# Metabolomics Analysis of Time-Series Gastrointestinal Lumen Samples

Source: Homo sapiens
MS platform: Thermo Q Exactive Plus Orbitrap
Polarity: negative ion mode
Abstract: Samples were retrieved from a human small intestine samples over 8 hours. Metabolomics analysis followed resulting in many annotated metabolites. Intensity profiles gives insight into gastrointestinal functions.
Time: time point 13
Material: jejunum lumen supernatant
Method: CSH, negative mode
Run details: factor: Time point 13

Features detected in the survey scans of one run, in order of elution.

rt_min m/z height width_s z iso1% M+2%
9.16 820.6400 1.1e5 15 - - -
9.17 388.0286 1.1e5 4 - - -
9.18 278.9381 1.2e5 9 - - -
9.19 409.2436 1.2e5 5 - - -
9.20 135.0338 2.4e5 3 - - -
9.20 300.0085 1.2e5 10 - - -
9.20 212.9293 1.1e5 4 - - -
9.21 137.0260 2.3e5 16 - - -
9.21 212.9265 3.3e5 4 - - -
9.21 211.2260 3.3e5 3 - - -
9.21 791.6910 2.3e5 2 - - -
9.21 450.3135 1.2e5 10 - - -
9.21 141.0104 1.2e5 3 - - -
9.22 777.5906 1.5e5 10 - - -
9.22 316.9834 1.4e5 4 - - -
9.22 211.2235 1.4e5 4 - - -
9.22 239.0950 1.2e5 4 - - -
9.23 212.0960 2.4e5 13 - - -
9.24 137.0259 2.0e5 3 - - -
9.24 288.0299 1.6e5 4 - - -
9.24 218.9625 1.3e5 25 - - -
9.24 140.9841 2.3e5 3 - - -
9.24 482.3322 1.4e5 3 - - -
9.26 370.8675 1.4e5 5 - - -
9.26 121.0279 1.8e5 2 - - -
9.26 213.1335 1.6e5 29 - - -
9.26 146.0233 1.3e5 7 - - -
9.27 215.0813 1.1e5 3 - - -
9.28 233.9231 1.6e5 4 - - -
9.28 186.1124 1.5e5 4 - - -
9.29 413.0018 1.6e5 6 - - -
9.30 214.0801 8.9e5 3 - - -
9.30 254.9601 5.2e5 198 - - -
9.30 633.6545 1.3e5 4 - - -
9.30 256.9562 1.2e5 4 - - -
9.31 316.1032 2.2e5 5 - - -
9.31 176.9824 2.1e5 9 - - -
9.33 211.2235 1.4e5 3 - - -
9.33 212.9293 1.2e5 3 - - -
9.34 398.9857 1.7e5 2 - - -
9.34 212.0485 1.6e5 3 - - -
9.34 215.0811 1.0e5 2 - - -
9.34 374.8936 1.2e5 5 - - -
9.36 139.0055 3.6e5 22 - - -
9.36 292.0099 1.3e5 9 - - -
9.37 137.0260 2.5e5 9 - - -
9.37 227.2007 1.1e5 3 - - -
9.39 135.0344 2.5e5 14 - - -
9.39 232.9783 1.7e5 9 - - -
9.39 394.2618 1.1e5 6 - - -
9.39 217.0068 9.1e4 4 - - -
9.39 171.1377 2.1e5 6 - - -
9.40 311.1677 2.4e5 25 - - -
9.40 383.1738 1.2e5 6 - - -
9.41 126.0908 1.4e5 2 - - -
9.42 749.6156 1.5e5 4 - - -
9.42 256.9560 1.3e5 6 - - -
9.43 337.2353 1.0e5 11 - - -
9.43 262.9263 1.3e5 4 - - -
9.44 747.6071 4.2e5 4 - - -
9.44 748.6127 3.9e5 5 - - -
9.44 211.2263 2.6e5 5 - - -
9.44 240.9444 1.9e5 5 - - -
9.45 135.0343 2.7e5 10 - - -
9.45 394.2866 1.3e5 7 - - -
9.45 215.0806 9.2e4 3 - - -
9.46 497.0003 1.2e5 4 - - -
9.46 215.0087 1.5e5 3 - - -
9.48 141.0101 2.4e5 3 - - -
9.48 278.9379 1.1e5 3 - - -
9.48 141.0087 2.2e5 7 - - -
9.49 118.9680 1.8e5 3 - - -
9.49 445.2205 1.8e5 5 - - -
9.50 434.3372 2.1e5 9 - - -
9.50 137.0260 1.9e5 4 - - -
9.51 213.0889 1.7e5 3 - - -
9.52 213.0200 1.7e5 7 - - -
9.53 820.6403 1.8e5 6 1 39 -
9.53 213.0144 9.1e4 7 - - -
9.54 777.5914 1.2e5 4 - - -
9.55 214.0801 8.1e5 4 - - -
9.56 414.8860 1.3e5 5 - - -
9.56 269.0876 1.4e5 5 - - -
9.56 160.9723 1.3e5 3 - - -
9.57 139.0055 4.0e5 17 - - -
9.57 396.9295 2.4e5 24 - - -
9.57 310.9011 1.6e5 3 - - -
9.58 227.2008 1.1e5 13 - - -
9.59 135.0343 2.7e5 3 - - -
9.59 212.0483 2.0e5 8 - - -
9.59 141.0094 1.9e5 9 - - -
9.59 334.1058 1.2e5 14 - - -
9.60 211.2265 2.3e5 10 - - -
9.61 212.9266 2.5e5 5 - - -
9.61 140.9843 3.0e5 4 - - -
9.61 448.9956 1.9e5 7 - - -
9.61 141.0104 1.7e5 4 - - -
9.61 577.4136 1.7e5 3 - - -
9.61 286.1107 1.6e5 4 - - -
9.61 374.0129 1.2e5 3 - - -
9.62 314.9268 3.4e5 108 - - -
9.62 137.0260 2.4e5 10 - - -
9.62 486.8990 1.4e5 6 - - -
9.62 334.9494 1.3e5 3 - - -
9.62 352.9282 1.2e5 4 - - -
9.63 819.6379 3.5e5 11 - - -
9.63 336.9089 1.7e5 3 - - -
9.63 445.3528 1.4e5 4 - - -
9.63 465.3247 1.4e5 9 - - -
9.63 280.9777 1.3e5 8 - - -
9.63 246.9803 1.1e5 2 - - -
9.64 439.2823 2.0e5 3 - - -
9.64 220.9948 1.7e5 14 - - -
9.64 362.9809 1.4e5 3 - - -
9.65 278.9380 1.4e5 4 - - -
9.66 135.0344 2.5e5 4 - - -
9.66 215.0809 1.0e5 7 - - -
9.67 819.7220 2.3e5 4 - - -
9.67 820.6407 1.6e5 7 - - -
9.68 212.1261 3.5e5 3 - - -
9.68 140.9853 2.4e5 4 - - -
9.68 507.3734 2.0e5 2 - - -
9.68 412.9168 1.6e5 4 - - -
9.68 219.0063 1.3e5 4 - - -
9.70 820.7258 1.4e5 4 - - -
9.70 508.3481 1.4e5 6 - - -
9.71 508.9840 1.1e5 11 - - -
9.71 795.5933 1.1e5 27 - - -
9.72 115.9191 1.5e5 5 - - -
9.72 297.1522 1.3e5 3 - - -
9.72 213.0891 1.8e5 8 - - -
9.75 316.9834 1.6e5 8 - - -
9.75 227.2007 1.4e5 3 - - -
9.75 212.0376 1.1e5 2 - - -
9.77 387.0614 1.3e5 5 - - -
9.77 174.9909 1.2e5 6 - - -
9.79 135.0344 2.6e5 18 - - -
9.79 270.9742 1.4e5 2 - - -
9.79 494.9200 1.2e5 4 - - -
9.80 212.0996 1.8e5 18 - - -
9.80 300.9115 1.3e5 4 - - -
9.80 171.1377 1.9e5 15 - - -
9.81 121.0279 1.6e5 6 - - -
9.82 819.6380 2.9e5 9 - - -
9.82 188.9704 1.8e5 5 - - -
9.82 337.2350 1.4e5 2 - - -
9.82 795.5933 1.4e5 8 - - -
9.82 805.6217 1.4e5 7 - - -
9.82 796.5959 1.2e5 1 - - -
9.82 497.0004 1.2e5 12 - - -
9.83 212.0517 2.6e5 7 - - -
9.83 404.8961 1.6e5 6 - - -
9.84 374.0128 1.4e5 8 - - -
9.85 468.9689 1.2e5 5 - - -
9.85 370.8675 1.2e5 3 - - -
9.86 212.1080 9.7e4 8 - - -
9.86 212.0960 2.6e5 13 - - -
9.88 137.0260 2.2e5 8 - - -
9.89 820.6407 1.9e5 8 - - -
9.89 577.4130 1.8e5 3 - - -
9.91 212.0481 2.1e5 5 - - -
9.91 337.2354 1.1e5 6 - - -
9.91 148.1117 2.0e5 15 - - -
9.92 218.0054 4.4e5 223 - - -
9.92 139.0055 4.3e5 2 - - -
9.92 507.3736 1.9e5 6 - - -
9.93 248.9961 1.5e5 3 - - -
9.94 348.9650 1.8e5 6 - - -
9.96 398.9858 2.4e5 8 - - -
9.97 218.9624 1.3e5 10 - - -
9.97 420.3219 1.9e5 2 - - -
9.98 214.0801 8.8e5 8 1 12 6
9.98 213.0891 1.7e5 27 - - -
9.99 213.1359 1.5e5 4 - - -
9.99 434.9798 1.3e5 8 - - -
10.00 266.9624 1.2e5 16 - - -
10.00 256.2354 2.4e5 14 - - -
10.00 137.0260 2.1e5 7 - - -
10.00 404.9505 1.7e5 3 - - -
10.01 820.6409 1.4e5 3 - - -
10.02 483.3265 1.7e5 7 - - -
10.02 141.0458 2.8e5 18 - - -
10.02 188.9703 1.8e5 5 - - -
10.03 155.9455 1.7e5 7 - - -
10.03 465.3244 1.1e5 16 - - -
10.04 139.0055 4.2e5 6 - - -
10.04 157.0105 1.2e5 12 - - -
10.05 482.3322 1.3e5 3 - - -
10.05 215.0813 1.1e5 10 - - -
10.06 507.3735 2.0e5 5 - - -
10.06 284.2668 1.9e5 5 - - -
10.06 362.9809 1.9e5 2 - - -
10.06 619.4604 1.9e5 2 - - -
10.06 445.2203 1.8e5 6 - - -
10.06 118.9679 1.7e5 6 - - -
10.06 439.2823 1.7e5 2 - - -
10.06 359.1523 1.5e5 3 - - -
10.07 469.2645 3.8e5 15 - - -
10.07 135.0344 2.5e5 7 - - -
10.07 537.0151 1.9e5 3 - - -
